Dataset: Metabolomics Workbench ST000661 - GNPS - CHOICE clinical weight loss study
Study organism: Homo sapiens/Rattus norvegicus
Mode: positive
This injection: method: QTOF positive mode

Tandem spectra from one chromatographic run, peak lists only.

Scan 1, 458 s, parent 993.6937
184.0748:15 799.6704:100 830.5145:3 933.5842:7 933.6351:38

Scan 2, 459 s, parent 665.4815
384.1478:11 384.1596:2 439.2002:2 440.2014:27 441.2171:11 495.2728:2 496.2736:44 497.2734:76 551.3277:5 552.3245:34 553.3383:46 608.3983:25 609.3930:100

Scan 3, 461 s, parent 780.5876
146.9866:1 184.0704:3 294.3138:2 307.2985:3 389.3058:38 392.2892:17 512.3113:3 597.4804:3 639.5687:7 639.6009:3 762.5717:2 780.5848:100

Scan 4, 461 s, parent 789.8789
125.0010:3 184.0740:100 185.0769:30 186.0782:11 771.6653:5 787.1735:4

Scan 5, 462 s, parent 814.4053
86.0979:2 125.0000:7 184.0735:100 185.0754:8 612.6142:3 736.6157:2 795.6676:9 796.6717:6 812.1313:2

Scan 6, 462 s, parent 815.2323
125.0000:4 184.0734:100 185.0774:17 796.6653:4 812.1298:4 813.6772:2

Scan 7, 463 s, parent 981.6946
184.0731:16 787.6678:100 981.6973:19

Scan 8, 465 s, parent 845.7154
184.0745:23 786.5339:3 787.6061:10 787.6684:100 845.7181:19

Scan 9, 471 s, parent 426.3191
81.0759:1 162.9490:17 184.0712:3 222.0204:3 262.2554:3 381.1732:3 396.7826:1 408.1657:4 417.3123:24 417.3305:5 426.3192:100

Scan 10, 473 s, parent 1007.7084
184.0736:12 652.5985:4 776.5955:3 813.6815:100 1007.7106:24

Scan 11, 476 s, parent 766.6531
184.0736:1 236.2371:4 250.2558:1 252.2715:2 264.2683:16 282.2781:2 574.5773:2 581.5353:1 586.5900:8 586.6572:1 588.6041:2 604.6077:5 736.5595:1 766.6511:100

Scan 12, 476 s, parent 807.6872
184.0735:2 361.2751:1 594.6168:1 600.6085:2 618.6131:1 624.5672:1 624.6231:7 624.6503:1 748.5260:1 748.6160:17 807.6881:100

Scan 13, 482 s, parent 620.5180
95.0918:2 224.2405:4 236.2208:3 236.2359:23 254.2511:2 264.2648:5 584.5743:5 602.5784:62 602.5973:17 618.5370:3 620.5220:100

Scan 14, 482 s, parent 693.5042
295.1923:5 321.2064:26 377.2260:21 395.2416:3 633.4803:88 693.5002:100

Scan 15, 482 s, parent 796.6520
86.0963:4 184.0746:100 184.0895:14 201.0528:15 247.2375:10 250.2504:6 264.2705:7 362.2735:4 601.5283:7 616.6093:72 618.6019:4 634.6185:12 736.4901:12 737.5413:17 737.5720:8

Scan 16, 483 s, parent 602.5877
224.2359:2 236.2361:10 250.2524:3 254.2464:1 262.2534:45 264.2686:3 280.2639:8 280.2862:1 282.2755:1 572.5801:4 584.5533:2 584.5797:8 600.6522:2 602.5840:100

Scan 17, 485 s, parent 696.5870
184.0698:3 369.3538:60 580.5030:5 581.5434:64 679.4382:10 696.5829:100

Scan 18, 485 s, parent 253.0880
59.0645:47 88.9376:3 114.9545:4 116.9691:71 134.9791:5 152.9898:3 195.0358:100 253.0870:9

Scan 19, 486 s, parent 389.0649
116.9687:40 134.9787:5 152.9897:2 195.0362:100 329.0039:2 371.0540:17 389.0646:5

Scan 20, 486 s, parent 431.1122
116.9698:21 134.9815:3 152.9901:5 195.0351:72 217.0228:2 237.0822:100 431.1058:7 431.1162:9

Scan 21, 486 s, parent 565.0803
116.9682:3 195.0351:30 252.9604:2 268.9491:4 310.9987:8 329.0076:19 353.0439:8 371.0536:100 565.0762:8

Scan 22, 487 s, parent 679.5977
59.0633:15 59.0703:5 379.3007:5 380.2876:23 381.3061:12 382.3130:15 679.5918:100

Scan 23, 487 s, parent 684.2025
196.0378:4 281.0528:2 355.0687:5 429.0822:12 684.1969:100

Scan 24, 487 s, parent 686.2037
147.0668:5 222.0872:8 355.0607:10 686.1979:100

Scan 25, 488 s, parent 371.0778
116.9675:70 134.9784:2 195.0364:100 195.0594:6 268.9635:11 310.9974:34 329.0043:53 353.0520:5

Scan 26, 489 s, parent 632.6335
264.2648:5 264.2799:10 614.6313:40 632.6259:100

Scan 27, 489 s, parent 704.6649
59.0634:12 184.0729:100

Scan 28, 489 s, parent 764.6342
184.0693:3 282.2788:11 306.2744:10 340.2922:8 491.3688:15 579.5347:100 764.6365:48

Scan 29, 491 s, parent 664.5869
264.2701:2 337.2783:21 339.2943:31 367.3198:41 367.3421:6 496.2888:6 607.3813:7 629.5365:100 646.5997:7 646.6096:15 647.5518:20 664.5833:66

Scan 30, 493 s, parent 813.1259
184.0747:21 264.2723:32 265.2656:8 459.3343:24 619.0059:48 631.6179:7 632.6221:100
